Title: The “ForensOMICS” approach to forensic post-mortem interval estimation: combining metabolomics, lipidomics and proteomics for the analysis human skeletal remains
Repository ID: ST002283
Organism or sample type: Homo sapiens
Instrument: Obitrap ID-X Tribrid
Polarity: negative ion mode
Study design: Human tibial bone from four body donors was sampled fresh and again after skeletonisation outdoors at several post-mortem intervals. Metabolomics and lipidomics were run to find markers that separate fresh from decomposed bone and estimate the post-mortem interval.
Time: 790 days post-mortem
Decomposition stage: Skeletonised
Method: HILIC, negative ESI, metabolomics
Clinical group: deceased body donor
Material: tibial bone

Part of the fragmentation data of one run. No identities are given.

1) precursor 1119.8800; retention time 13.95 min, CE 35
- peak 196.8523 4
- peak 212.0171 4
- peak 246.1561 5
- peak 360.3901 4
- peak 416.3588 4
- peak 441.7921 4
- peak 444.9273 5
- peak 941.7795 100
- peak 986.8917 6
- peak 1055.8622 6

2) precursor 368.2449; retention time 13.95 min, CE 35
- peak 147.9274 34
- peak 163.1226 39
- peak 224.0757 57
- peak 236.1178 46
- peak 268.0656 50
- peak 324.0914 100

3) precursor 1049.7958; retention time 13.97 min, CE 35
- peak 113.0568 66
- peak 159.8139 87
- peak 188.1237 95
- peak 227.9496 83
- peak 246.9791 78
- peak 248.2717 80
- peak 294.9582 87
- peak 456.8553 90
- peak 622.7667 100

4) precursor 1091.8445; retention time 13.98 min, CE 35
- peak 112.9727 55
- peak 851.1721 96
- peak 914.7576 100
- peak 950.5787 87
- peak 990.2227 97

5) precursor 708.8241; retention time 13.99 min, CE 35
- peak 161.9675 39
- peak 164.9275 100
- peak 174.9172 43
- peak 174.9560 85
- peak 232.9144 54
- peak 242.9424 41
- peak 290.9156 40
- peak 368.8893 65
- peak 431.8631 35
- peak 580.0853 38

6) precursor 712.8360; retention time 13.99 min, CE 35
- peak 84.0131 13
- peak 110.9091 16
- peak 126.8942 12
- peak 174.9487 12
- peak 174.9562 55
- peak 304.9146 100
- peak 402.2538 14
- peak 447.7763 15
- peak 492.0187 14
- peak 509.8828 13

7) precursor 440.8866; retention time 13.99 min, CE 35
- peak 93.0610 5
- peak 146.9603 31
- peak 151.1842 4
- peak 165.9915 5
- peak 174.9551 100
- peak 204.7858 6
- peak 304.9125 68
- peak 344.7462 5
- peak 383.9584 5
- peak 417.8463 5

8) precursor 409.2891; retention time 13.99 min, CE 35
- peak 100.6222 13
- peak 108.5262 14
- peak 159.5278 14
- peak 169.7739 12
- peak 173.4030 100
- peak 173.4120 45
- peak 238.6970 14
- peak 238.7805 14
- peak 246.7193 16
- peak 296.3749 13

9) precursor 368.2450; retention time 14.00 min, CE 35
- peak 107.9359 32
- peak 195.2284 35
- peak 199.0443 50
- peak 224.0762 73
- peak 224.9588 36
- peak 296.0970 73
- peak 314.2981 37
- peak 324.0920 100

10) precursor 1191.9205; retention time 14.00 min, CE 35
- peak 125.1266 7
- peak 128.9101 8
- peak 170.0390 8
- peak 251.1894 8
- peak 307.0999 9
- peak 922.2887 10
- peak 1013.8199 100
- peak 1055.8646 74

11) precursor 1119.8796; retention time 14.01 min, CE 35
- peak 125.1464 3
- peak 180.0889 4
- peak 441.0446 5
- peak 471.1579 5
- peak 484.0588 5
- peak 524.7595 5
- peak 666.4207 6
- peak 941.7799 100

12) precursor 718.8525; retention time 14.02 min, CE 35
- peak 174.9563 100
- peak 177.9182 21
- peak 197.1608 23
- peak 217.8513 24
- peak 242.9433 53
- peak 310.9310 37
- peak 317.8693 24
- peak 378.9167 50
- peak 383.4638 23
- peak 715.3799 24

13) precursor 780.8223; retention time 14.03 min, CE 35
- peak 93.9180 24
- peak 140.1309 34
- peak 174.9544 77
- peak 251.8943 41
- peak 304.9124 100
- peak 340.9686 43
- peak 440.8860 48
- peak 451.4419 42

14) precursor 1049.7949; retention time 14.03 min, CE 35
- peak 121.1332 48
- peak 146.8470 61
- peak 251.8969 78
- peak 304.2194 69
- peak 329.6622 76
- peak 348.1723 76
- peak 405.3194 77
- peak 705.8021 81
- peak 813.8136 84
- peak 1005.4941 100

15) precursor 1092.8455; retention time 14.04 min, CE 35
- peak 266.2225 93
- peak 274.7470 76
- peak 281.9644 74
- peak 424.6527 89
- peak 443.4417 100
- peak 572.0673 78
- peak 664.5048 90
- peak 699.3919 84
- peak 772.3414 77
- peak 780.7299 86

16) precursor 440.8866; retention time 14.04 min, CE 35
- peak 67.0360 5
- peak 122.0143 5
- peak 134.1634 5
- peak 138.0207 5
- peak 145.8956 5
- peak 146.9604 26
- peak 174.9551 100
- peak 209.0483 5
- peak 304.9125 83
- peak 424.0972 6

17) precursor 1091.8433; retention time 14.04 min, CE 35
- peak 103.1068 42
- peak 118.8695 52
- peak 119.9703 52
- peak 125.1191 73
- peak 135.0530 56
- peak 225.1226 68
- peak 373.3348 100
- peak 423.7576 67
- peak 613.6007 79
- peak 1049.2670 79

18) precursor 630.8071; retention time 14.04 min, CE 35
- peak 94.0322 33
- peak 145.0572 36
- peak 147.8270 37
- peak 159.1573 36
- peak 164.9262 100
- peak 174.9554 85
- peak 178.1824 34
- peak 227.0569 34
- peak 261.0721 38
- peak 499.3890 41

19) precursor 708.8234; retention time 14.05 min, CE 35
- peak 86.0884 33
- peak 99.8901 32
- peak 161.1393 31
- peak 164.9276 100
- peak 174.9560 76
- peak 232.9146 46
- peak 300.9021 41
- peak 368.8891 44
- peak 459.6954 31
- peak 646.2304 37

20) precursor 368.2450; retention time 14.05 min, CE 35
- peak 82.8728 40
- peak 224.0761 92
- peak 296.0962 71
- peak 324.0906 100

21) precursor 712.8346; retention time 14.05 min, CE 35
- peak 174.9564 92
- peak 304.9147 100
- peak 402.3675 22
- peak 409.7954 20
- peak 429.0736 23
- peak 440.8897 40
- peak 600.8270 22
- peak 685.0490 22

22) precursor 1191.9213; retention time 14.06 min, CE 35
- peak 165.9067 14
- peak 207.2500 13
- peak 320.8480 13
- peak 641.2982 16
- peak 647.4692 16
- peak 846.9809 16
- peak 969.2739 15
- peak 1014.8223 72
- peak 1033.1813 15
- peak 1056.8658 100

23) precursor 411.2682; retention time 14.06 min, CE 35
- peak 75.9947 56
- peak 78.9184 100
- peak 90.9667 52
- peak 186.0840 49
- peak 189.0461 49
- peak 335.7424 56
- peak 353.7213 50

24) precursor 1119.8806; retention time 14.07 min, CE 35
- peak 134.8385 3
- peak 172.2013 4
- peak 173.0779 4
- peak 176.0334 4
- peak 204.1159 4
- peak 230.8977 4
- peak 303.8386 4
- peak 614.0576 5
- peak 907.8156 5
- peak 941.7801 100

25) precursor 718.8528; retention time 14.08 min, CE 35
- peak 125.1200 18
- peak 174.9564 100
- peak 242.9429 36
- peak 298.7891 16
- peak 304.9137 19
- peak 378.9192 29
- peak 437.2563 16
- peak 441.0400 19
- peak 528.6787 17
- peak 672.3636 21

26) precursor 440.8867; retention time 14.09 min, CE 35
- peak 78.9769 5
- peak 146.9602 34
- peak 174.9552 100
- peak 175.9335 5
- peak 182.8145 5
- peak 189.1607 5
- peak 282.9336 5
- peak 304.9124 76
- peak 381.2123 5
- peak 407.8507 5

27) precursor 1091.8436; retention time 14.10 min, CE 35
- peak 201.9031 87
- peak 264.2130 84
- peak 270.1111 98
- peak 272.1766 92
- peak 363.6519 98
- peak 417.5081 94
- peak 496.1642 91
- peak 707.5035 93
- peak 729.4008 100
- peak 770.1468 88

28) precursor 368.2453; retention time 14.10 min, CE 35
- peak 170.1350 35
- peak 224.0764 65
- peak 271.3267 34
- peak 296.0963 95
- peak 324.0910 100
- peak 359.7542 37

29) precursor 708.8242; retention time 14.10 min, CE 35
- peak 164.9272 100
- peak 174.9562 97
- peak 177.8185 46
- peak 206.2444 41
- peak 232.9144 47
- peak 308.1786 42
- peak 602.9759 43
- peak 629.4363 41

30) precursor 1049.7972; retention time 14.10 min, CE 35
- peak 112.0073 51
- peak 177.1779 74
- peak 208.9875 91
- peak 330.3551 96
- peak 464.4001 94
- peak 540.0161 100
- peak 555.8973 96

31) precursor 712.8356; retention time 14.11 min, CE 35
- peak 102.1117 13
- peak 114.9595 13
- peak 174.9564 73
- peak 188.9857 14
- peak 256.9087 14
- peak 304.9143 100
- peak 313.2055 12
- peak 440.8893 16
- peak 523.3597 15
- peak 597.8572 16

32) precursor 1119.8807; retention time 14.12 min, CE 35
- peak 125.0533 3
- peak 140.9529 3
- peak 206.9433 4
- peak 338.3431 4
- peak 483.0748 5
- peak 748.9288 4
- peak 941.7798 100
- peak 1055.8612 10

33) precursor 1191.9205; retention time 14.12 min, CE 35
- peak 164.0847 11
- peak 217.2121 14
- peak 393.9374 13
- peak 473.9006 13
- peak 679.6578 17
- peak 724.9821 15
- peak 1013.8203 16
- peak 1014.8210 87
- peak 1056.8682 100

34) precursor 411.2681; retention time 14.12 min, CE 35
- peak 64.0153 42
- peak 78.9182 100
- peak 80.0866 36
- peak 113.9479 37
- peak 164.0940 42
- peak 304.2422 42

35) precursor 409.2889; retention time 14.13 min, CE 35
- peak 85.9706 97
- peak 127.0089 100
- peak 199.2494 93
- peak 214.8209 80
- peak 222.9137 99
- peak 332.8507 91

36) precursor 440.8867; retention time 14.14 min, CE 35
- peak 121.1089 5
- peak 146.9603 27
- peak 167.9348 5
- peak 174.9551 100
- peak 227.8559 6
- peak 252.2854 5
- peak 304.9126 77
- peak 383.7186 5

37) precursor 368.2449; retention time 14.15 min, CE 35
- peak 76.0584 41
- peak 98.0179 34
- peak 173.7990 36
- peak 214.2166 39
- peak 224.0756 70
- peak 268.0672 37
- peak 296.0967 100
- peak 324.0912 100
- peak 332.2914 42

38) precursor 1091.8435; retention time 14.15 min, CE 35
- peak 172.0227 83
- peak 206.2476 79
- peak 224.8224 82
- peak 235.1161 78
- peak 247.7882 98
- peak 252.0254 81
- peak 259.8035 94
- peak 307.0634 92
- peak 580.2887 90
- peak 838.9091 100

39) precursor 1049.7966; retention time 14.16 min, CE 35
- peak 156.1227 75
- peak 157.7990 79
- peak 211.0664 86
- peak 369.2947 94
- peak 463.1786 100

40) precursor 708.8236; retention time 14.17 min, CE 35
- peak 164.9276 100
- peak 174.9560 77
- peak 186.8395 30
- peak 188.8095 35
- peak 232.9147 45
- peak 236.9930 31
- peak 264.9367 33
- peak 300.9032 40
- peak 513.0358 34
- peak 630.7819 42

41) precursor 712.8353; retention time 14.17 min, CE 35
- peak 174.9563 71
- peak 262.3102 15
- peak 300.7874 14
- peak 304.9148 100
- peak 372.9009 23
- peak 373.1028 18
- peak 376.3470 16
- peak 440.8875 27

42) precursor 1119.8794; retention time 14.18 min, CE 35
- peak 186.1186 5
- peak 400.3675 5
- peak 504.2655 5
- peak 687.4803 7
- peak 895.6268 5
- peak 923.7695 5
- peak 941.7800 100
- peak 956.8119 5
- peak 1055.8602 9
- peak 1088.0645 5

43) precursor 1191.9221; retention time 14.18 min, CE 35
- peak 128.0301 9
- peak 161.0907 13
- peak 193.0435 12
- peak 325.7988 12
- peak 430.0805 14
- peak 997.7949 34
- peak 1013.8187 100
- peak 1025.8157 17
- peak 1055.8665 99

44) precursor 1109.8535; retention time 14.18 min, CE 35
- peak 209.9504 12
- peak 259.1728 13
- peak 300.9129 13
- peak 508.7509 16
- peak 533.8922 14
- peak 538.8746 15
- peak 581.9485 14
- peak 743.8715 14
- peak 915.8738 14
- peak 941.7819 100

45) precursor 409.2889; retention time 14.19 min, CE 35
- peak 67.0012 99
- peak 80.0986 93
- peak 104.9488 98
- peak 150.8105 96
- peak 294.0497 100
- peak 328.7746 97

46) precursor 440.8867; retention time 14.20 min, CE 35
- peak 146.9604 35
- peak 146.9910 5
- peak 174.9552 100
- peak 182.0995 6
- peak 273.1215 6
- peak 304.9124 71
- peak 315.8959 6
- peak 328.9995 6

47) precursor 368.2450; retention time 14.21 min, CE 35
- peak 82.1136 45
- peak 202.0114 42
- peak 203.0342 45
- peak 212.0289 43
- peak 224.0757 93
- peak 258.1147 42
- peak 270.2141 44
- peak 296.0964 53
- peak 324.0922 100
- peak 331.0069 43

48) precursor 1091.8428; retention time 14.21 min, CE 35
- peak 206.0254 84
- peak 334.7861 100
- peak 346.9128 85
- peak 352.3070 90
- peak 358.2898 85
- peak 510.6674 87
- peak 628.6542 95
- peak 672.3179 90
- peak 717.7806 100
- peak 900.2715 97

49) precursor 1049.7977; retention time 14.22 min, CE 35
- peak 105.0932 52
- peak 159.2093 65
- peak 220.1268 70
- peak 234.8418 82
- peak 388.9926 82
- peak 723.3395 100
- peak 764.7219 85
- peak 776.9496 90

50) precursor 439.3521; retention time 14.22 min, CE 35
- peak 78.9358 28
- peak 166.9233 100
- peak 174.9552 68
- peak 191.8762 25
- peak 210.0582 25
- peak 234.9106 34
- peak 322.9512 26

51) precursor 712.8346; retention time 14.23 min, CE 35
- peak 125.1361 19
- peak 155.0548 18
- peak 174.1685 19
- peak 174.9561 45
- peak 304.9149 100
- peak 330.9423 22
- peak 404.3452 20
- peak 430.0131 17
- peak 440.8884 22
- peak 707.7681 18

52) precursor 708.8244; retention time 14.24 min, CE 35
- peak 105.9109 41
- peak 125.1133 44
- peak 128.1669 39
- peak 146.9108 46
- peak 155.9405 41
- peak 164.9272 88
- peak 174.9561 100
- peak 242.9434 82
- peak 289.9764 38
- peak 300.9028 61

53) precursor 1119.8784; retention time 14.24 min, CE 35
- peak 125.0382 6
- peak 249.8480 4
- peak 361.6816 5
- peak 404.8717 5
- peak 423.4348 4
- peak 510.7490 5
- peak 941.7800 100
- peak 1055.8656 8
- peak 1110.3724 5

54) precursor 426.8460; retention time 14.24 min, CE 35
- peak 105.1403 26
- peak 124.0369 24
- peak 154.8974 53
- peak 164.9265 100
- peak 197.7861 22
- peak 222.8848 32
- peak 232.9135 22
- peak 266.0282 23
- peak 268.8874 24
- peak 290.8722 29

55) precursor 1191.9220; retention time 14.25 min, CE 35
- peak 203.1962 14
- peak 219.7906 14
- peak 292.8691 12
- peak 357.1947 15
- peak 397.4484 13
- peak 529.1443 14
- peak 677.1833 18
- peak 929.7822 13
- peak 1014.8231 88
- peak 1056.8702 100

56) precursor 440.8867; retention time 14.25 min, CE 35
- peak 67.9848 5
- peak 146.9604 26
- peak 168.0241 5
- peak 174.9551 100
- peak 180.9181 5
- peak 304.9125 69
- peak 401.9691 6

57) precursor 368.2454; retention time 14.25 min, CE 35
- peak 146.8897 48
- peak 165.0664 49
- peak 224.0759 70
- peak 296.0970 59
- peak 324.0908 100
- peak 324.6952 52

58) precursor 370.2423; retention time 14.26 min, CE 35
- peak 79.1109 56
- peak 83.0700 58
- peak 111.8771 53
- peak 112.9851 100
- peak 131.0563 63
- peak 143.0890 53
- peak 153.1651 55
- peak 203.0282 60
- peak 266.9835 54

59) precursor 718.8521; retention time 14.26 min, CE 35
- peak 174.9562 100
- peak 238.1420 19
- peak 242.9432 35
- peak 285.1625 19
- peak 310.9315 31
- peak 346.4305 19
- peak 378.9171 35
- peak 380.1555 20
- peak 441.3188 20
- peak 590.7140 22

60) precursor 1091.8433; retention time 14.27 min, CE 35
- peak 317.8057 85
- peak 318.3138 92
- peak 328.0499 94
- peak 342.7774 94
- peak 369.3463 93
- peak 399.0421 86
- peak 573.7170 93
- peak 600.6238 100
- peak 649.4542 92
- peak 1022.1252 100
